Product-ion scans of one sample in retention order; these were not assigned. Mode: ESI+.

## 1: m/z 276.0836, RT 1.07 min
         m/z      Abund %
    180.9119            7
    184.9728            9
    196.0222            7
    198.9323           18
    200.9255            6
    216.9408           29
    222.0078            6
    234.9463          100
    236.9468           16
    237.9562            6
    240.9365           12
    241.0319            9
    252.9617           18
    253.9564            7
    254.9358            8
    258.9530           12
    259.9309            9
    261.0793            8

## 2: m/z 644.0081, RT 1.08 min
         m/z      Abund %
    214.0358            7
    251.0121            8
    333.9385            6
    385.1685            5
    393.8229            5
    427.8759            6
    436.9026            5
    454.3550            6
    460.0935            6
    479.0026            7
    481.9929            5
    499.9018            5
    524.9796            5
    579.8892            5
    582.0034            5
    592.7466            8
    602.0297           15
    644.0089          100

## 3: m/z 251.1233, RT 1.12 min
         m/z      Abund %
    137.0739           10
    171.0360           13
    178.0850           24
    186.0320           25
    198.9305           30
    201.0068           11
    202.0022           10
    213.0577           12
    215.0290           10
    216.0456            9
    216.9385           50
    234.8004            9
    234.9496           46
    235.9875           66
    237.0033           12
    237.9857          100
    238.9898           33
    251.1232           35

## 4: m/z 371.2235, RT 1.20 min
         m/z      Abund %
    206.9242           36
    217.8765           26
    239.9609           37
    241.9343           32
    244.9591           30
    245.8478           28
    247.9286           66
    271.1209           27
    280.9732           30
    285.9746           38
    289.9336           58
    301.2655           26
    308.8811           29
    309.9586           37
    313.9397           26
    318.8689           32
    344.9071           26
    354.8796          100

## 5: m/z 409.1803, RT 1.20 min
         m/z      Abund %
    249.1673           18
    254.8849           15
    262.9676           17
    275.1092           32
    282.8784           21
    284.8546           21
    286.9240           16
    303.8268           16
    304.8722           16
    314.2030           20
    341.2587           19
    346.0683           17
    347.1879           20
    365.1802           17
    368.8643           20
    388.1643           17
    407.1822           79
    409.1832          100

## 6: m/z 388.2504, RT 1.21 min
         m/z      Abund %
    199.9057           69
    207.0526           74
    211.9148           62
    218.0648           74
    222.8825           74
    230.0772           64
    247.9412           79
    249.9024           69
    254.9256           69
    273.8914          100
    281.8822           87
    292.8935           87
    301.9741           67
    309.0492           64
    318.8528           90
    342.9565           82
    349.0085           67
    356.6788           67

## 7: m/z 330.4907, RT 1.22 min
         m/z      Abund %
    189.0262           73
    192.0266           85
    193.9393          100
    194.9082           76
    210.0999           63
    210.8767           76
    228.8894           83
    234.0879           63
    247.0888           73
    247.8810           68
    250.9717           83
    251.9118           71
    255.8731           68
    276.1007           83
    278.1913           73
    291.0745           73
    303.0162           68
    305.1060           80

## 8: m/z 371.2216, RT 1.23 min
         m/z      Abund %
    185.9711           26
    229.9278           21
    243.1367           32
    245.9278           24
    246.9185           45
    256.0872           25
    256.8427           22
    279.9804           23
    291.9418           32
    307.9855           36
    314.1465           22
    315.0171           23
    318.8580           29
    331.9611           22
    354.8845          100
    355.9496           27

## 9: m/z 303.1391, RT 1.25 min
         m/z      Abund %
    195.0684           25
    196.0579           19
    210.0814           14
    213.0577           15
    224.8855           25
    226.0724           19
    226.9550           16
    227.8779           15
    240.9467           27
    242.9541           19
    265.8803           14
    266.8895           19
    272.0693           32
    274.0497           21
    278.9467           15
    285.8129           13
    297.3505           23
    303.1388          100

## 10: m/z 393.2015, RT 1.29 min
         m/z      Abund %
    168.9665           16
    185.9451           15
    243.1268           16
    271.9589           16
    274.8945           16
    296.8341           20
    300.9868           20
    306.9571           20
    328.0009           17
    329.1680           21
    330.3950           18
    331.2117           17
    354.8739           21
    356.8884           24
    357.8716           19
    372.8974           24
    373.9546           25
    393.2066          100

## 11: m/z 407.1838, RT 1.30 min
         m/z      Abund %
    166.9672            4
    235.1033            5
    262.9229            5
    272.8690            4
    277.1822            4
    279.2023            4
    292.9153            4
    314.8474            4
    321.0992            4
    326.0872            4
    345.1321            4
    349.1791           15
    351.3057            4
    373.3752            4
    380.0562            5
    387.8881            4
    390.0504            4
    407.1818          100

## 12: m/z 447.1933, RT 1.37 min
         m/z      Abund %
    211.9426            4
    225.0098            4
    235.0926          100
    236.0938           24
    237.0954            5
    249.8520            4
    253.1071           10
    269.1204            5
    270.9349            4
    272.9743            4
    309.9463            5
    318.8756            4
    347.1364            4
    356.1434            7
    368.9785            4
    370.1672            4
    375.0027            6
    411.0361           12

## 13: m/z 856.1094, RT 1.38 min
         m/z      Abund %
    235.0943           12
    237.1111            3
    644.0066          100
    645.0030           14
    646.0175            3

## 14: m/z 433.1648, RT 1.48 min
         m/z      Abund %
    167.0083           12
    213.0670           15
    243.0870           27
    251.0525           13
    273.0898           20
    278.3295           17
    313.1981           12
    326.8363           12
    332.8354           22
    339.9176           12
    341.1094           13
    345.9379           12
    365.0584           15
    371.0999           14
    372.8826           14
    396.4849           12
    416.8919           14
    433.1624          100

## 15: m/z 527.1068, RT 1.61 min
         m/z      Abund %
    201.0092            4
    209.0448            6
    227.0563           17
    245.0677           21
    246.0712            5
    263.0777           26
    264.0890            4
    264.9626            7
    281.0876            3
    282.9716            5
    301.0932           35
    319.1030           24
    343.1100            4
    357.0082            4
    375.0228            5
    414.8695            3
    509.0893            4
    527.1075          100

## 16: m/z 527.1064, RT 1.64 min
         m/z      Abund %
    209.0434            5
    227.0578           16
    228.0662            3
    228.9443            3
    245.0691           10
    246.0778            4
    263.0806           15
    264.9640            6
    300.9900            5
    301.0955           38
    302.0971            3
    319.1035           24
    320.1038            7
    343.1021            3
    375.0253            3
    390.9982            3
    491.0738            3
    527.1063          100

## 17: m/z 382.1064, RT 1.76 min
         m/z      Abund %
    182.0368           25
    189.0225           23
    194.1702           22
    198.0354           25
    216.0175           20
    228.0993           20
    237.0916           20
    244.0819           51
    255.9547           22
    262.0690           24
    270.0637           37
    298.9686           21
    312.0199           26
    326.9512           21
    337.3954           25
    364.1248           52
    379.1720           24
    382.1027          100

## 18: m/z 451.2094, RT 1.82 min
         m/z      Abund %
    248.9762            3
    250.1242            3
    261.0587            3
    298.9024            3
    304.8611            4
    312.0823            3
    342.2250            3
    353.9512            3
    365.1071            4
    368.8738            5
    370.8912            3
    393.1949           12
    395.2079            3
    396.3579            4
    396.8346            3
    398.8365            3
    410.8916            3
    451.2094          100

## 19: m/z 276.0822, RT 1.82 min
         m/z      Abund %
     88.0656            4
    198.9271           25
    200.9340            3
    216.9313           19
    217.9330            8
    218.9317            3
    222.9491            5
    223.9305            5
    229.0920            3
    234.9489          100
    235.9544            7
    236.9625            4
    252.9596           28
    253.9495            7
    258.9566            4
    259.9372            5
    263.1226            4
    273.9863            4

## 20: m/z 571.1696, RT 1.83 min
         m/z      Abund %
    175.0357            5
    217.1151            5
    324.0310            6
    335.1511            6
    341.1174            7
    391.0835            5
    398.4420            7
    399.1167            6
    409.1167           18
    410.1283            7
    410.4409            6
    411.1186            9
    412.9501            5
    432.7155            7
    463.1065            6
    507.4842            8
    536.1976            6
    571.1757          100

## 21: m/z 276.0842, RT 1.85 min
         m/z      Abund %
    166.9260            5
    180.9145           10
    194.9171            5
    198.9256           40
    199.0684            4
    200.9132            5
    216.9415           12
    217.9303            8
    233.0552            4
    234.9504          100
    235.9603            5
    236.9417           12
    244.0919            5
    252.9572           21
    253.0665            5
    253.9547            5
    258.9541            8
    272.0798            5

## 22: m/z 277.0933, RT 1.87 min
         m/z      Abund %
    180.9261            6
    184.9381            9
    196.9962            7
    198.9268           32
    208.9280            9
    216.9364           42
    218.9376            7
    220.1028            7
    224.1023            7
    234.9477          100
    235.9500           19
    236.9505            9
    237.2683            7
    240.9326           13
    252.9620           22
    257.9574            6
    258.9471           14
    274.0391            6

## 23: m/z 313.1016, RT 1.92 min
         m/z      Abund %
    177.0402           27
    189.0086           31
    208.0260           24
    213.0391           26
    221.0400           26
    224.2263           34
    227.0170           22
    232.0733          100
    241.0736           22
    248.9382           30
    254.0308           28
    274.9685           25
    276.9044           36
    277.0973           30
    293.0385           23
    294.9262           27
    301.0996           23
    304.0491           24

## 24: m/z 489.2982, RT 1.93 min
         m/z      Abund %
    179.0134            9
    230.9482           10
    245.0289           12
    262.0453            9
    262.9159           10
    264.8609            9
    266.0674            9
    276.9063           10
    296.0219           12
    303.8268           10
    344.1144            9
    351.9393            9
    365.3995           10
    366.0944           10
    372.7965           10
    428.8427            9
    443.1338            9
    489.2963          100

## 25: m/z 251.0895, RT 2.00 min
         m/z      Abund %
    142.0667           21
    146.0143           19
    163.0368           28
    189.0086           20
    193.0737           23
    198.9188           25
    200.9978           21
    216.0362           24
    216.9409           45
    227.0991           23
    230.9288           25
    231.0645           23
    233.0657           46
    234.9413           51
    235.9883          100
    237.9854           33
    248.9359           22
    249.1069           54

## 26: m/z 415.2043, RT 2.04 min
         m/z      Abund %
    214.0918            4
    219.0967          100
    220.0980           13
    237.1016            6
    241.7670            4
    243.0373            4
    275.1412            4
    295.0845           10
    296.0878            5
    313.0939           21
    313.2133            4
    320.9703            4
    323.6744            5
    324.9372            4
    331.1057            5
    331.2066            5
    342.0599            4
    412.4839            5

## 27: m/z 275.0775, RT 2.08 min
         m/z      Abund %
    154.0718           10
    167.0331            9
    198.9332           70
    199.9328           10
    202.8184            9
    208.9373           11
    216.9348           30
    218.9317           11
    230.0690           13
    231.0936           10
    233.0746            9
    234.9492          100
    235.9504           15
    250.0133            9
    252.9615           43
    253.9543           13
    258.9515            9
    273.1718           37

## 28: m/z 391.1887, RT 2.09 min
         m/z      Abund %
    182.0024            4
    213.0391            6
    247.9325            5
    255.8935            4
    279.9697            4
    292.8390            5
    299.9882            4
    302.1403            4
    309.0604            5
    327.8739            6
    331.1643            6
    336.8726            8
    352.8607            5
    354.8843            6
    371.9673            5
    374.9164            4
    376.1296            4
    391.1875          100

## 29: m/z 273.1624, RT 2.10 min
         m/z      Abund %
    157.0293           19
    180.9204           15
    198.9290           34
    202.9274            4
    216.9398           16
    224.0259            6
    228.0531           14
    231.1226            9
    234.9493          100
    250.9515            5
    252.1142           11
    252.9472           27
    255.0783            8
    258.0803           10
    261.0072           13
    270.1381           16
    270.9140           14
    273.1620           82

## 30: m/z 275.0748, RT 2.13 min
         m/z      Abund %
    180.9169            5
    189.0086            5
    198.9285           18
    199.9238           11
    208.9175           15
    213.1042            6
    216.0342            7
    216.9399           21
    217.0399            5
    218.9317            5
    234.9495          100
    235.9482           10
    236.9490            6
    237.0622            5
    243.9724            4
    252.9699           14
    258.9496           15
    273.1529            6

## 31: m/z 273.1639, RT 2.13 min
         m/z      Abund %
    171.0777           12
    198.9293           29
    212.9089            4
    214.0918            9
    216.9398           29
    221.0874            9
    227.0127            8
    234.9484          100
    235.0446            6
    238.9307            3
    242.8883           14
    248.1019            5
    252.9550           18
    256.9449            4
    259.1157            9
    263.1226           10
    264.0463            6
    273.1641           28

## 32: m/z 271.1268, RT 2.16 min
         m/z      Abund %
    149.0495           35
    163.0450           35
    168.9250           33
    170.0620           32
    181.0405           54
    186.9460           49
    189.0437           48
    194.9082           32
    203.0182           65
    204.9392           71
    207.0343           54
    227.0991           60
    233.0722           90
    236.0523           46
    245.0688           37
    249.1123          100
    250.9818           57
    253.0868           41

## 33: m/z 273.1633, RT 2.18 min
         m/z      Abund %
    160.8870            5
    165.0535            5
    180.9290            6
    198.9228           11
    199.0324            5
    208.9188            6
    215.0597            9
    216.9422           12
    234.0391            5
    234.9517           37
    235.9446            5
    249.0969            5
    249.9024            7
    250.1059            5
    252.9618           15
    261.9245            5
    265.0391            6
    273.1664          100

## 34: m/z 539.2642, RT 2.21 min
         m/z      Abund %
    214.0775            2
    224.0737            2
    227.0607            2
    236.0327            2
    240.0454            2
    274.0391            2
    319.6957            2
    323.1012            2
    341.1998            2
    343.2399            2
    356.7872            2
    372.0153            2
    418.8782            2
    477.1022            2
    481.2584           14
    482.2629            6
    506.5799            2
    539.2630          100

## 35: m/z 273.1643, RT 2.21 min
         m/z      Abund %
    153.0134            8
    183.0704            6
    185.1289            8
    190.1584            9
    198.9253           19
    208.9227            8
    212.1468            5
    216.9341           40
    230.1932            6
    234.9495          100
    236.0910            6
    238.0840            8
    239.0193           10
    239.0883            8
    239.9170            8
    252.9553           12
    257.9574           11
    273.1626           55

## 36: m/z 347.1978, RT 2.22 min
         m/z      Abund %
    195.0773            8
    203.0273            9
    218.1966            9
    224.0737           11
    227.1279            8
    240.1283            9
    241.9355            9
    257.1288            8
    259.0804            8
    262.0629           10
    270.0438            8
    271.1553            8
    293.1118           11
    304.1158            8
    314.8813           12
    318.8528            9
    329.1333            8
    347.1991          100

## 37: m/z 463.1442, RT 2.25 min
         m/z      Abund %
    236.8954           13
    245.0647           22
    250.0536           12
    263.0819           16
    274.0708           13
    275.1271           15
    281.0768           11
    291.0309           11
    301.0822           11
    319.1030           13
    344.3036           10
    368.1096           13
    388.8931           10
    419.2116           11
    434.8132           11
    442.0609           12
    461.1332           13
    463.1425          100

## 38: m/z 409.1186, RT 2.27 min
         m/z      Abund %
    185.0421            7
    186.0638            7
    211.0897            9
    213.0391           15
    219.0993           12
    244.0520            9
    255.0682            7
    264.1022            8
    271.0818           12
    293.0650           11
    303.0455           10
    304.0475            7
    312.1048            9
    316.8396           10
    321.8764            7
    332.1513            8
    407.1730           10
    409.1176          100

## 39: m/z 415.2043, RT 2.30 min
         m/z      Abund %
    154.9990           11
    216.0924           11
    219.0986          100
    220.0968           14
    229.0534           12
    238.0447           12
    271.0294           11
    275.0742           11
    292.9044           13
    293.0970           14
    313.0991           18
    313.1981           17
    330.1335           16
    331.2102           29
    344.0671           15
    370.8789           13
    397.1198           16
    413.1963           17

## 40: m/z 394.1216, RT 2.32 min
         m/z      Abund %
    228.0267            5
    243.9325            4
    248.9963            4
    257.0062            4
    264.0606            4
    275.0579            4
    290.0258            5
    318.0800            8
    321.7734            4
    326.0610            5
    331.2118            9
    339.0250            4
    352.0318            5
    352.9565            4
    354.8829            5
    377.8970            4
    391.2145            6
    394.1211          100

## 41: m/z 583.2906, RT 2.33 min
         m/z      Abund %
    172.0630            2
    216.1018            3
    254.0714            3
    269.0078            3
    307.1301            3
    310.1035            3
    324.1104            3
    350.0598            4
    376.0158            3
    392.0295            3
    439.9325            3
    443.5230            3
    447.3438            3
    525.2838           19
    526.2812            8
    541.1179            3
    558.0102            3
    583.2885          100

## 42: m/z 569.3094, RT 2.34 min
         m/z      Abund %
    192.9286            7
    237.0229            8
    290.0351           12
    290.9875            7
    313.0177            7
    315.3452            7
    347.0533            9
    367.0464            9
    369.0398           10
    373.1658           11
    375.4474            7
    382.0098            9
    406.0360            7
    407.0897            8
    489.3964            7
    497.0837            9
    538.0886            8
    569.3055          100

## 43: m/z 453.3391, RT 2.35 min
         m/z      Abund %
    182.1501            5
    209.1615            8
    210.1470            8
    211.1530            2
    226.1881            5
    227.1805            1
    228.1587            1
    308.2720            1
    326.2786            9
    327.2838            2
    335.2351            2
    336.2255            7
    337.2251            3
    417.3282            1
    435.3283           32
    436.3282           13
    437.3363            2
    453.3386          100

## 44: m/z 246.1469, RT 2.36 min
         m/z      Abund %
    134.0459            3
    160.0875            5
    165.0257            3
    165.0862            3
    187.0419            3
    201.1174            3
    202.0424            3
    210.1324            7
    211.1327            3
    215.1321            4
    219.1333            6
    224.1366            5
    228.1365           49
    230.1255            7
    232.1316            3
    237.1403          100
    238.1388            6
    246.1473           41

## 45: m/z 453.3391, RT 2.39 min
         m/z      Abund %
    266.0363           14
    284.0590           16
    291.1071           17
    298.0764           16
    309.0716           16
    313.1926           17
    318.1475           15
    326.0757           16
    326.2715           17
    330.0475           16
    340.0234           16
    341.0863           28
    369.1500           17
    378.8194           14
    414.8548           33
    435.3237           35
    450.2292           27
    453.3392          100

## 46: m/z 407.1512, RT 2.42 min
         m/z      Abund %
    206.0449           34
    222.0933           47
    251.0626           39
    255.0478           58
    255.9037           40
    274.1552           34
    281.9999           48
    290.0674           40
    300.0276           36
    307.9855           40
    311.1071           39
    314.0448           46
    344.1102           47
    348.1348           36
    361.0866           38
    364.1254           38
    373.1535           48
    405.1992          100

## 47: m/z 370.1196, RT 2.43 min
         m/z      Abund %
    200.0524           37
    218.0680           40
    228.0608           47
    238.0742           46
    242.0941           32
    271.9326           39
    272.0483           40
    273.0124           31
    281.0694           57
    290.0832          100
    299.0912           80
    301.1289           36
    304.0380           40
    308.1275           41
    309.9476           33
    311.9437           42
    327.1010           34
    353.9482           48

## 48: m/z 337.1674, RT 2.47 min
         m/z      Abund %
    189.0349           10
    196.0847            8
    202.0475            8
    220.0461           11
    271.0755            9
    276.9005           22
    278.9041            7
    286.9456            7
    288.0481            7
    288.9034            8
    292.1400           13
    294.9131           25
    301.0828           17
    303.1563            8
    312.9260           25
    318.0906            9
    335.1707            8
    337.1653          100

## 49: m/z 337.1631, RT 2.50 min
         m/z      Abund %
    170.0537           24
    235.0251           21
    238.1079           21
    244.0520           26
    254.9335           22
    255.1057           24
    256.0482           25
    256.9551           24
    258.1315           20
    259.8858           23
    276.9074           25
    278.1913           23
    278.8950           34
    292.1584           26
    294.9106          100
    296.9178           24
    312.9255           66
    335.1759           30

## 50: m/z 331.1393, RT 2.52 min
         m/z      Abund %
    182.0282            4
    224.1023            5
    227.0849            4
    236.0621            4
    245.1167           29
    246.1145            9
    252.0535            5
    272.1269           62
    273.1277           17
    274.1498            5
    287.1407           12
    288.1322           13
    289.1125            4
    299.1154          100
    300.1195           23
    312.0823            5
    318.1403            5
    331.1438           90

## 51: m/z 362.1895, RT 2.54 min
         m/z      Abund %
    215.0816            3
    225.0641            5
    249.0614            3
    254.8849            3
    257.0330            4
    274.0645            4
    289.0768            4
    293.0572            4
    304.1574            6
    320.0439            3
    320.1974            3
    332.1653            4
    337.1677            6
    342.1189            4
    359.1761           29
    359.6731           11
    360.1802            4
    362.1905          100

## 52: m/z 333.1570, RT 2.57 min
         m/z      Abund %
    201.0468            2
    244.1177            2
    247.1324            5
    248.1327            5
    274.1440           66
    275.1430           15
    276.1537            2
    286.1092            2
    289.1653            2
    290.1406           24
    291.1450            7
    294.9120            3
    301.1298           61
    302.1350            9
    305.1609            3
    312.9215            2
    331.1354            3
    333.1573          100

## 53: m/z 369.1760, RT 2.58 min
         m/z      Abund %
    191.0141           36
    191.0826           41
    212.9182           51
    216.0672           47
    242.9082           31
    249.0594           34
    250.1174           32
    269.9870           42
    271.9326           51
    299.1140           38
    306.1435           79
    307.1522           39
    319.9579           36
    349.1465           52
    350.1955           36
    354.8744           37
    367.1845           47
    369.1713          100

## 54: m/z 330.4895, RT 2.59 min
         m/z      Abund %
    209.0755            2
    232.1103            3
    237.0757            2
    247.1347            3
    258.1054            3
    274.1444           86
    275.1445           12
    286.1094            4
    289.1411            7
    290.1371           23
    291.1331            2
    299.1145            3
    301.1318          100
    302.1305            4
    305.1689            6
    312.1273            2
    316.1515            4

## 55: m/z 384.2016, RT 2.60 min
         m/z      Abund %
    207.0526            1
    218.0920            2
    228.0993            2
    241.1132            1
    250.1153            1
    252.1344            1
    265.1249            1
    277.1008            1
    287.1184            2
    293.1371            2
    314.2030            1
    331.0094            2
    336.0965            2
    359.1783            6
    381.1927           13
    381.6966            8
    382.1962            7
    384.1999          100

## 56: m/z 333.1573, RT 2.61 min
         m/z      Abund %
    212.0704            6
    232.0987            6
    232.9287            5
    247.1307           23
    258.8848            6
    274.1427           75
    275.1455           24
    276.1588            6
    286.1111            5
    289.1383           10
    290.1418           37
    294.9117           10
    301.1309           77
    302.1383           10
    303.1375           10
    305.1629           10
    331.1707            6
    333.1560          100

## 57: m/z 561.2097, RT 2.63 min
         m/z      Abund %
    217.1057            7
    220.1122            6
    223.0062            6
    301.1154            9
    310.1147            6
    327.0895            9
    357.0642            7
    367.0098            6
    371.0631            6
    387.7751            7
    401.1317           20
    419.1367           13
    436.1893            7
    438.1560            7
    455.1256            6
    474.5625            6
    559.2563           12
    561.2109          100

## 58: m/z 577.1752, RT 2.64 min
         m/z      Abund %
    187.9934           29
    235.0369           33
    246.0619           27
    296.0000           27
    371.1549           29
    391.0800           27
    399.1639           52
    403.1297           31
    407.1526           61
    415.1497           40
    417.1021           30
    427.0193           34
    435.1124           38
    442.0341           26
    442.9862           29
    497.0695           27
    536.1533           27
    577.1750          100

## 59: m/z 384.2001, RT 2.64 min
         m/z      Abund %
    218.0607           32
    244.1472           24
    245.0653          100
    253.0928           21
    260.1325           24
    263.0835           69
    264.1094           25
    285.0591           20
    290.1147           21
    305.1012           20
    317.9997           32
    320.1115           20
    331.2066           24
    340.9965           24
    359.1511           20
    367.1261           20
    382.1230           24
    384.1944           51

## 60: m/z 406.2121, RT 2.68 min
         m/z      Abund %
    206.0449            9
    219.0449            9
    223.0705           10
    232.0636           11
    239.0095            9
    245.8578           10
    246.0578           12
    292.0650            9
    303.1098           10
    308.0862           10
    309.0532           19
    330.0938           11
    389.2074           10
    402.1278           10
    403.1976           38
    403.7059           18
    404.2272           13
    406.2130          100

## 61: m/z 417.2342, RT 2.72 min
         m/z      Abund %
    216.0643           78
    220.1122           95
    238.0053           76
    245.0289           78
    250.0334           76
    261.0484           78
    262.1499           88
    280.1531           83
    282.9140           76
    291.1832           85
    311.0844           85
    326.8474           95
    336.8922           78
    350.9175           93
    354.0293           90
    361.9850          100
    373.1665           83
    414.1789           80

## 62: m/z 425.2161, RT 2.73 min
         m/z      Abund %
    224.0737           27
    256.0927           25
    264.1231           28
    268.1093           32
    279.1384           25
    288.1306           21
    299.1265           22
    303.0591           22
    333.1934           29
    338.1524           26
    343.1219           21
    359.2446           20
    381.1357           32
    389.1320           34
    402.6521           25
    403.2023           24
    409.3310           20
    425.2180          100

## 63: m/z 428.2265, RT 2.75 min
         m/z      Abund %
    195.9151           10
    223.1014            9
    230.1062            9
    235.0544            9
    242.1140           15
    247.1389           10
    248.0446           14
    280.1404           14
    284.1342            9
    306.9571           12
    323.0669           10
    329.0150            9
    355.1275            9
    358.1732            9
    370.1503           11
    411.2162           11
    425.1350            9
    428.2245          100

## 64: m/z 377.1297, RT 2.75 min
         m/z      Abund %
    250.0738           25
    253.0766           14
    256.9579           16
    277.0826           16
    278.9574           14
    285.9962           14
    292.9835           19
    294.9043           15
    299.9945           14
    300.1160           17
    304.0880           16
    316.1096           16
    318.1279           29
    342.0599           18
    357.1485           20
    364.1371          100
    374.2256           14
    375.1616           20

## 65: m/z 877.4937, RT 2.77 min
         m/z      Abund %
    251.0727            3
    403.0615            3
    403.6632            3
    498.1360            3
    521.7275            3
    524.1620            3
    591.2577            3
    591.8468            4
    597.6454            4
    643.4177            3
    657.9340            3
    668.1641            3
    732.1937            3
    782.1605            3
    793.4862            4
    829.1811            3
    875.2878            3
    877.4932          100

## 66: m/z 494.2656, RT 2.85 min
         m/z      Abund %
    189.0437            1
    217.0681            1
    232.1025            1
    239.0588            1
    302.0627            1
    311.1146            1
    354.8452            1
    377.0935            1
    384.9487            1
    409.0627            1
    423.1028            1
    436.3698            1
    440.8957            1
    477.2026            1
    491.2557            5
    491.7613            3
    492.2516            2
    494.2658          100

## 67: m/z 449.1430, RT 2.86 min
         m/z      Abund %
    214.0824           11
    268.9659            7
    291.0665            7
    303.1554            7
    329.0952            8
    334.0317            7
    336.1033            7
    349.1501            7
    367.1253            8
    369.1132            7
    385.1281           10
    387.1225            8
    399.1804            7
    403.1380          100
    404.1405           41
    405.1387           43
    447.1707            7
    449.1398           64

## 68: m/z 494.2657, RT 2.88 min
         m/z      Abund %
    260.1293            5
    263.0773            6
    273.1147            5
    278.0212            5
    291.1506            5
    293.1336            5
    296.1143            5
    305.1505            6
    307.0960            5
    331.2117            6
    332.0880            5
    341.1115            5
    347.0826            6
    387.0975            5
    491.2554           10
    491.7591            8
    492.2422            7
    494.2657          100

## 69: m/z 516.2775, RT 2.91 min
         m/z      Abund %
    249.1060            1
    259.0863            3
    277.0964            6
    296.1328            1
    303.0933            2
    306.0221            1
    313.0717            1
    329.1564            2
    352.1187            2
    356.1252            2
    425.9924            1
    455.1532            2
    481.1110            2
    491.2635            2
    513.2628            5
    513.7729            2
    514.2462            2
    516.2784          100

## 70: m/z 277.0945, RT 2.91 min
         m/z      Abund %
    170.0204           20
    180.9181           12
    184.0722           14
    196.9604           16
    198.9190           24
    210.0721           13
    216.9334           23
    218.9378           14
    232.0636           18
    234.9505          100
    235.0957           12
    235.9485           24
    236.9495           21
    251.8713           12
    252.9607           28
    258.9556           17
    263.0399           13
    269.0182           13

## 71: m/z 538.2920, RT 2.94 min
         m/z      Abund %
    255.0987            1
    258.0189            1
    277.0888            1
    288.0102            1
    297.7904            1
    313.1084            1
    318.1247            2
    338.1547            1
    359.1148            1
    369.1255            1
    378.0705            1
    414.1168            1
    417.1079            1
    448.1841            1
    535.2859            6
    535.7853            3
    536.2782            1
    538.2910          100

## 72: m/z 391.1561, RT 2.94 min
         m/z      Abund %
    167.0331           27
    169.0493           21
    216.9836           22
    234.0818           23
    245.1187           44
    260.0617           24
    262.1118           24
    265.1245           33
    284.1363           20
    288.1375           23
    305.1318           20
    313.9292           23
    319.1602           26
    322.0906           21
    326.1794           23
    356.9317           23
    389.2005           43
    391.1555          100

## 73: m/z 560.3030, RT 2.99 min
         m/z      Abund %
    210.0865            3
    273.1113            3
    277.0867            4
    316.0892            6
    318.0793            3
    326.1333            3
    343.1308            3
    358.9337            3
    363.1609            3
    386.1449            3
    389.0942            3
    391.6762            3
    401.6550            3
    428.1848            3
    442.8788            3
    510.0044            3
    558.7935            4
    560.3020          100

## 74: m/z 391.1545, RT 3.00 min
         m/z      Abund %
    223.0569           21
    229.9225           25
    241.0824           27
    242.0506           17
    254.9358           18
    257.0717           18
    258.0643           26
    280.1617           18
    287.0826           19
    309.8445           20
    313.9461           20
    317.9883           28
    327.0946           17
    332.1032           25
    373.1446           18
    378.1161           17
    389.1729           18
    391.1590          100

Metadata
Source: Cyanobacteria
Acquired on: microTOF LC
Preparation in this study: Crude extracts and 75% and 100% MeOH fractions after C8 chromatography; analysed by LC-MS on a microTOF LC instrument.
Setting: freshwater
Material: culture extract
Method: microTOF LC
Study: Freshwater Cyanobacteria Crudes and Fractions University of Hawaii at Manoa
Tags: Freshwater Cyanobacteria
Repository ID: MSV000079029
